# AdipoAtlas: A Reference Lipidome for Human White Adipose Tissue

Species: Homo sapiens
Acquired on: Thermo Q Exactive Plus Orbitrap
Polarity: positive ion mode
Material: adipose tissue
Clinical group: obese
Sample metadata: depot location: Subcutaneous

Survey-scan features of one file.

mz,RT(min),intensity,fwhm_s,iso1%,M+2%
104.107,6.57,1.5e7,4,6,-
529.399,6.57,4.5e7,13,27,-
551.381,6.57,6.5e6,11,28,5
158.027,6.58,8.7e6,5,-,-
522.356,6.63,1.0e7,13,30,5
104.107,6.63,1.3e7,8,-,-
214.090,6.75,1.4e8,302,-,-
158.027,6.75,9.5e6,10,8,1
280.263,6.75,7.4e6,9,19,-
144.982,6.84,1.0e7,9,-,-
144.982,6.91,9.8e6,5,-,-
420.332,6.95,1.7e7,9,24,3
144.982,7.06,9.2e6,4,-,-
158.027,7.13,9.4e6,24,-,-
198.185,7.26,1.2e7,46,-,-
158.027,7.32,9.1e6,10,-,-
100.076,7.41,6.2e6,5,-,-
144.982,7.46,9.6e6,4,-,-
100.076,7.47,6.2e6,10,-,-
144.982,7.48,9.9e6,10,-,-
158.027,7.53,9.5e6,9,-,-
144.982,7.59,9.2e6,2,-,-
144.982,7.71,1.0e7,6,-,-
144.982,7.77,1.0e7,2,-,-
100.076,7.77,6.4e6,12,-,-
198.185,7.80,1.2e7,75,-,-
158.027,7.85,9.7e6,10,-,-
144.982,7.85,1.0e7,8,-,-
144.982,7.94,9.9e6,4,-,-
256.263,7.95,1.0e7,9,16,-
144.982,8.09,1.0e7,7,-,-
158.027,8.23,9.9e6,11,6,-
282.279,8.27,1.6e7,9,20,2
144.982,8.28,1.0e7,4,6,-
158.027,8.31,9.5e6,4,7,1
144.982,8.38,1.0e7,4,-,-
158.027,8.41,1.0e7,4,-,-
100.076,8.49,6.3e6,7,-,-
144.982,8.55,1.0e7,10,-,-
524.371,8.57,1.6e7,13,26,4
158.027,8.61,1.0e7,6,-,-
353.266,8.61,8.8e6,9,21,-
158.027,8.67,9.9e6,4,-,-
158.027,8.72,9.3e6,3,-,-
144.982,8.74,1.1e7,2,-,-
379.282,8.82,1.7e7,11,24,2
144.982,8.93,1.1e7,10,-,-
144.982,9.04,1.0e7,5,-,-
158.027,9.05,1.0e7,9,-,-
158.027,9.11,1.0e7,6,-,-
158.027,9.19,9.7e6,11,-,-
144.982,9.25,1.1e7,18,-,-
382.368,9.33,2.1e8,9,26,3
404.350,9.33,4.3e7,11,26,2
198.185,9.36,1.2e7,48,-,-
228.196,9.37,1.6e7,9,-,-
100.076,9.38,6.4e6,5,-,-
158.027,9.43,1.1e7,8,-,-
429.373,9.43,9.7e6,9,32,-
165.091,9.44,1.0e7,9,11,-
144.982,9.55,9.8e6,3,-,-
100.076,9.59,6.9e6,15,-,-
144.982,9.64,1.1e7,4,-,-
144.982,9.69,9.3e6,2,-,-
158.027,9.73,1.0e7,15,-,-
158.027,9.85,1.0e7,8,-,-
144.982,9.89,1.0e7,3,-,-
144.982,9.94,1.0e7,3,-,-
100.076,10.01,6.2e6,7,-,-
198.185,10.06,1.3e7,52,-,-
158.027,10.08,1.1e7,7,6,-
565.404,10.10,6.8e6,9,45,10
444.405,10.14,1.1e8,9,29,4
466.387,10.14,7.6e7,11,29,4
284.295,10.22,1.3e7,9,19,2
310.310,10.25,2.4e7,9,21,2
149.023,10.31,1.3e7,6,10,1
391.284,10.32,4.2e7,9,26,3
149.023,10.34,1.2e7,6,10,-
413.266,10.35,1.2e7,8,23,3
158.027,10.39,1.2e7,5,-,-
144.982,10.41,1.1e7,8,-,-
158.027,10.43,1.1e7,3,-,-
100.076,10.51,6.2e6,3,-,-
100.076,10.53,7.1e6,3,-,-
198.185,10.54,1.3e7,27,-,-
144.982,10.56,1.1e7,8,-,-
371.316,10.56,9.2e6,11,23,2
100.076,10.56,7.3e6,25,-,-
158.027,10.58,1.2e7,9,7,4
144.982,10.62,1.1e7,3,-,-
336.326,10.66,1.6e7,10,23,3
158.027,10.73,1.1e7,10,-,-
144.982,10.73,1.0e7,2,-,-
381.297,10.78,1.5e7,10,23,3
144.982,10.79,1.0e7,7,-,-
158.027,10.83,1.1e7,4,-,-
158.027,10.91,1.1e7,7,-,-
158.027,10.98,1.1e7,13,-,-
100.076,11.15,6.3e6,6,-,-
144.982,11.18,1.1e7,8,-,-
198.185,11.19,1.3e7,53,-,-
214.090,11.22,1.7e8,206,-,-
158.027,11.23,1.1e7,3,-,-
144.982,11.27,1.0e7,6,-,-
158.027,11.34,1.1e7,10,7,-
144.982,11.39,1.1e7,5,-,-
144.982,11.45,1.0e7,4,-,-
158.027,11.46,1.1e7,3,-,-
158.027,11.50,1.1e7,7,-,-
144.982,11.50,1.1e7,4,-,-
100.076,11.53,6.3e6,7,-,-
144.982,11.68,1.1e7,10,-,-
144.982,11.71,1.0e7,3,-,-
214.090,11.73,1.7e8,35,0,-
158.027,11.73,1.2e7,11,6,-
144.982,11.79,1.1e7,5,5,-
565.404,11.80,1.1e7,9,42,9
158.027,11.82,1.1e7,5,-,-
428.410,11.85,6.6e7,9,28,4
450.392,11.86,4.2e7,12,27,4
144.982,11.89,1.0e7,2,-,-
158.027,11.93,1.1e7,6,7,5
144.982,11.96,1.1e7,8,-,-
100.076,11.97,7.0e6,13,8,-
158.027,12.00,1.1e7,8,7,-
144.982,12.07,1.0e7,3,-,-
158.027,12.12,1.2e7,11,6,1
100.076,12.14,6.5e6,8,-,-
198.185,12.18,1.3e7,38,-,-
360.323,12.24,3.9e7,10,22,3
338.342,12.27,7.8e8,11,24,2
675.676,12.27,5.4e7,8,49,13
100.076,12.27,6.7e6,8,-,-
198.185,12.28,1.3e7,68,-,-
158.027,12.38,1.2e7,9,-,-
144.982,12.45,1.1e7,6,-,-
100.076,12.45,7.5e6,7,-,-
100.076,12.54,6.3e6,8,-,-
158.027,12.56,1.2e7,7,-,-
158.027,12.61,1.3e7,5,-,-
144.982,12.61,9.9e6,4,-,-
158.027,12.70,1.2e7,9,-,-
100.076,12.72,7.3e6,17,8,-
144.982,12.73,1.1e7,15,-,-
158.027,12.87,1.1e7,5,-,-
647.512,12.89,2.3e7,11,38,8
828.544,12.89,9.7e6,9,44,13
669.494,12.89,6.8e6,10,37,8
100.076,13.01,6.5e6,7,-,-
100.076,13.09,6.2e6,4,-,-
158.027,13.12,1.2e7,6,-,-
144.982,13.15,1.1e7,2,-,-
144.982,13.20,9.3e6,2,-,-
144.982,13.22,1.0e7,7,-,-
100.076,13.23,6.5e6,3,-,-
144.982,13.27,9.5e6,3,-,-
100.076,13.27,6.2e6,4,-,-
667.495,13.29,1.0e7,11,-,-
666.491,13.34,2.5e7,10,-,-
644.509,13.34,1.0e7,9,39,10
144.982,13.34,1.1e7,11,5,-
429.373,13.36,3.7e7,10,29,4
469.365,13.36,1.6e7,11,31,-
158.027,13.45,1.2e7,3,-,-
158.027,13.49,1.3e7,4,-,-
158.027,13.59,1.2e7,5,-,-
144.982,13.59,9.8e6,3,-,-
214.090,13.63,1.9e8,110,-,-
198.185,13.66,1.4e7,57,-,-
144.982,13.66,1.1e7,5,-,-
100.076,13.66,7.2e6,13,-,-
144.982,13.72,1.1e7,2,-,-
100.076,13.84,6.5e6,7,-,-
144.982,13.87,1.0e7,8,-,-
158.027,13.95,1.3e7,6,-,-
144.982,13.98,1.0e7,10,-,-
158.027,13.99,1.2e7,3,-,-
214.090,14.05,1.8e8,29,-,-
158.027,14.05,1.3e7,9,-,-
144.982,14.09,1.1e7,7,-,-
100.076,14.12,6.4e6,15,10,-
366.373,14.13,9.7e6,10,27,3
158.027,14.19,1.3e7,3,-,-
100.076,14.23,7.1e6,10,-,-
158.027,14.29,1.2e7,4,-,-
144.982,14.30,1.0e7,11,-,-
198.185,14.30,1.2e7,4,-,-
198.185,14.38,1.3e7,5,-,-
340.357,14.38,1.2e7,11,22,-
100.076,14.38,7.1e6,27,9,-
504.439,14.41,3.5e7,12,32,5
482.457,14.41,2.7e7,10,32,5
464.446,14.41,1.5e7,10,32,5
158.027,14.46,1.4e7,10,6,4
198.185,14.50,1.3e7,33,-,-
675.543,14.64,2.2e7,16,40,9
144.982,14.65,9.8e6,12,-,-
158.027,14.74,1.3e7,7,-,-
723.541,14.81,1.6e7,10,41,9
701.559,14.82,4.9e7,11,41,9
100.076,14.83,7.1e6,4,-,-
144.982,14.87,9.2e6,8,-,-
144.982,14.96,7.7e6,3,-,-
214.090,14.98,2.0e8,77,-,-
158.027,14.98,1.4e7,9,-,-
198.185,14.99,1.3e7,3,-,-
484.472,15.00,5.1e7,10,34,5
100.076,15.00,6.3e6,6,-,-
506.454,15.01,3.5e7,12,32,5
429.373,15.07,7.9e6,15,33,-
144.982,15.09,9.6e6,9,-,-
158.027,15.13,1.3e7,4,-,-
385.346,15.14,8.5e7,11,29,4
158.027,15.15,1.3e7,9,-,-
144.982,15.17,8.9e6,3,-,-
100.076,15.19,6.5e6,12,-,-
144.982,15.29,9.2e6,7,-,-
158.027,15.32,1.4e7,5,-,-
144.982,15.40,9.6e6,12,-,-
689.559,15.49,1.1e7,16,-,-
198.185,15.52,1.3e7,37,-,-
100.076,15.52,7.0e6,38,-,-
158.027,15.57,1.3e7,12,7,-
144.982,15.59,9.2e6,10,-,-
780.553,15.66,1.3e7,12,50,-
198.185,15.70,1.2e7,15,-,-
144.982,15.77,8.9e6,3,-,-
158.027,15.83,1.4e7,10,-,-
216.085,15.84,9.1e6,399,-,-
431.388,15.85,3.0e7,9,35,5
165.091,15.85,6.4e6,4,10,-
198.185,15.89,1.3e7,17,-,-
430.381,15.90,2.8e7,11,-,-
429.373,15.90,1.3e7,11,-,-
144.982,15.91,9.2e6,15,-,-
570.547,16.05,1.4e7,5,39,8
759.587,16.05,6.2e6,5,42,11
756.553,16.06,1.0e7,22,43,11
744.553,16.06,7.4e6,8,41,12
184.073,16.12,1.5e7,5,-,-
369.351,16.12,1.3e7,12,28,-
536.504,16.16,8.5e6,11,-,-
703.575,16.21,5.0e8,11,45,10
725.556,16.21,8.9e7,11,44,10
806.569,16.21,4.3e7,11,50,12
184.073,16.21,2.2e7,9,6,-
1406.142,16.21,1.0e7,7,93,41
764.558,16.24,1.8e7,12,51,-
144.982,16.27,7.3e6,9,-,-
158.027,16.28,1.4e7,15,7,-
216.085,16.28,8.8e6,25,-,-
144.982,16.31,8.6e6,6,-,-
738.646,16.33,3.3e7,15,43,10
198.185,16.33,1.2e7,3,-,-
706.538,16.39,3.7e7,11,40,9
144.982,16.39,7.1e6,4,-,-
732.553,16.45,1.6e8,15,43,11
729.590,16.45,1.7e7,12,45,10
198.185,16.45,1.2e7,4,-,-
754.535,16.45,8.7e6,16,46,10
158.027,16.49,1.4e7,3,-,-
782.569,16.55,2.4e8,13,48,13
804.550,16.56,1.4e7,14,-,-
158.027,16.57,1.3e7,3,-,-
805.554,16.59,6.9e6,15,-,-
808.584,16.62,5.1e7,13,53,14
144.982,16.62,6.3e6,9,-,-
100.076,16.66,6.4e6,5,-,-
158.027,16.69,1.4e7,8,-,-
216.085,16.69,8.7e6,3,-,-
556.530,16.72,1.7e7,9,38,7
198.185,16.73,1.2e7,15,-,-
758.569,16.73,4.6e8,13,46,12
784.585,16.73,7.9e7,14,51,-
100.076,16.73,7.1e6,6,-,-
216.085,16.75,8.8e6,3,-,-
790.574,16.79,9.3e6,13,54,15
786.591,16.79,1.0e7,14,-,-
198.185,16.80,1.2e7,6,-,-
705.590,16.81,2.0e7,15,-,-
781.554,16.82,1.0e7,20,-,-
780.551,16.85,2.3e7,20,-,-
706.593,16.85,8.6e6,15,23,-
144.982,16.91,6.9e6,3,-,-
216.085,16.92,9.2e6,11,-,-
144.982,16.96,7.3e6,8,-,-
158.027,16.97,1.5e7,6,-,-
216.085,16.99,9.5e6,7,-,-
775.595,17.03,1.4e7,16,44,-
690.543,17.04,7.8e6,11,-,-
556.494,17.04,7.0e6,15,33,8
717.590,17.04,6.5e6,11,42,10
158.027,17.06,1.4e7,10,-,-
753.613,17.11,2.4e8,12,44,11
663.453,17.11,3.1e7,9,43,12
752.607,17.11,1.6e7,12,-,-
198.185,17.11,1.1e7,3,-,-
720.553,17.11,9.7e6,14,39,11
766.574,17.15,2.2e8,13,48,12
792.589,17.15,5.1e7,16,-,-
716.558,17.15,1.4e7,20,50,12
746.569,17.15,1.2e7,14,46,12
810.600,17.15,1.2e7,15,-,-
198.185,17.15,1.1e7,3,-,-
794.596,17.15,6.9e6,11,19,3
158.027,17.21,1.3e7,5,-,-
100.076,17.23,7.2e6,15,-,-
793.593,17.24,2.6e7,16,-,-
788.556,17.24,1.4e7,15,48,13
216.085,17.28,8.9e6,16,-,-
144.982,17.30,6.7e6,14,-,-
582.509,17.32,7.9e6,20,39,10
724.527,17.36,3.2e7,9,45,-
198.185,17.41,1.3e7,23,-,-
794.605,17.42,4.4e7,11,51,13
750.543,17.42,1.3e7,11,47,13
608.525,17.42,1.0e7,11,-,-
144.982,17.42,6.4e6,7,-,-
742.574,17.45,9.2e7,13,45,10
768.590,17.47,5.9e7,13,50,12
764.556,17.48,9.5e6,15,46,-
538.519,17.48,9.3e6,10,37,8
790.572,17.48,6.9e6,16,48,-
214.090,17.49,2.1e8,118,-,-
158.027,17.49,1.5e7,18,7,-
216.085,17.49,9.9e6,37,-,-
144.982,17.49,6.5e6,3,-,-
100.076,17.54,7.7e6,5,-,-
198.185,17.60,1.2e7,10,-,-
144.982,17.60,7.4e6,5,-,-
144.982,17.62,7.3e6,3,-,-
590.512,17.63,1.1e7,7,39,8
834.600,17.63,1.0e7,11,54,-
568.530,17.66,8.9e6,10,39,-
158.027,17.67,1.5e7,25,-,-
550.519,17.67,8.6e6,10,36,7
770.605,17.68,9.3e6,11,52,14
744.590,17.70,1.8e7,12,47,12
198.185,17.73,1.2e7,2,-,-
731.606,17.76,5.4e7,10,44,10
184.073,17.76,8.9e6,6,-,-
198.185,17.77,1.1e7,4,-,-
760.585,17.81,6.6e8,13,46,12
734.569,17.81,2.2e8,13,45,10
782.566,17.81,1.9e7,24,42,9
184.073,17.82,1.0e7,2,6,-
184.073,17.85,7.6e6,4,-,-
198.185,17.88,1.1e7,7,-,-
810.600,17.99,1.3e8,12,52,13
757.621,17.99,8.8e6,16,-,-
832.582,18.04,7.9e6,12,-,-
144.982,18.08,6.2e6,9,-,-
198.185,18.12,1.2e7,12,-,-
768.553,18.12,9.8e6,10,48,13
100.076,18.19,7.3e6,21,-,-
786.600,18.19,2.2e8,17,48,13
144.982,18.24,6.3e6,4,-,-
808.582,18.26,2.2e7,16,48,-
158.027,18.27,1.4e7,8,-,-
144.982,18.28,6.5e6,2,-,-
198.185,18.32,1.2e7,11,-,-
144.982,18.32,7.1e6,3,-,-
563.465,18.36,1.0e7,8,37,7
523.472,18.37,1.4e7,8,37,8
558.509,18.37,1.2e7,10,37,7
198.185,18.39,1.2e7,4,-,-
144.982,18.39,6.9e6,5,-,-
589.480,18.41,3.7e7,11,36,8
660.556,18.41,7.3e6,10,48,11
584.525,18.42,6.2e7,10,38,8
549.488,18.42,3.5e7,10,38,7
313.273,18.45,6.4e6,11,-,-
144.982,18.49,7.1e6,4,-,-
158.027,18.50,1.6e7,13,-,-
718.574,18.58,5.6e7,15,42,9
744.590,18.58,4.8e7,15,46,-
812.616,18.58,2.7e7,15,50,14
794.605,18.58,2.7e7,15,49,-
774.600,18.58,7.0e6,16,50,12
766.572,18.58,6.5e6,12,49,7
740.556,18.58,6.4e6,10,39,9
198.185,18.60,1.4e7,5,13,-
100.076,18.60,8.8e6,65,-,-
144.982,18.61,6.4e6,3,-,-
615.496,18.64,4.2e7,15,38,-
575.503,18.64,2.1e7,11,42,8
702.543,18.64,6.5e6,11,43,-
601.519,18.67,8.3e6,10,40,-
610.540,18.68,7.6e7,11,41,9
636.556,18.69,4.9e7,10,44,10
641.511,18.70,2.4e7,13,43,10
752.558,18.71,1.7e7,11,-,-
198.185,18.72,1.3e7,27,13,-
753.562,18.73,8.4e6,11,-,-
144.982,18.75,7.2e6,9,-,-
214.090,18.76,2.3e8,97,-,-
746.606,18.79,2.8e7,15,47,11
720.590,18.79,1.4e7,19,45,12
770.606,18.79,9.8e6,21,47,-
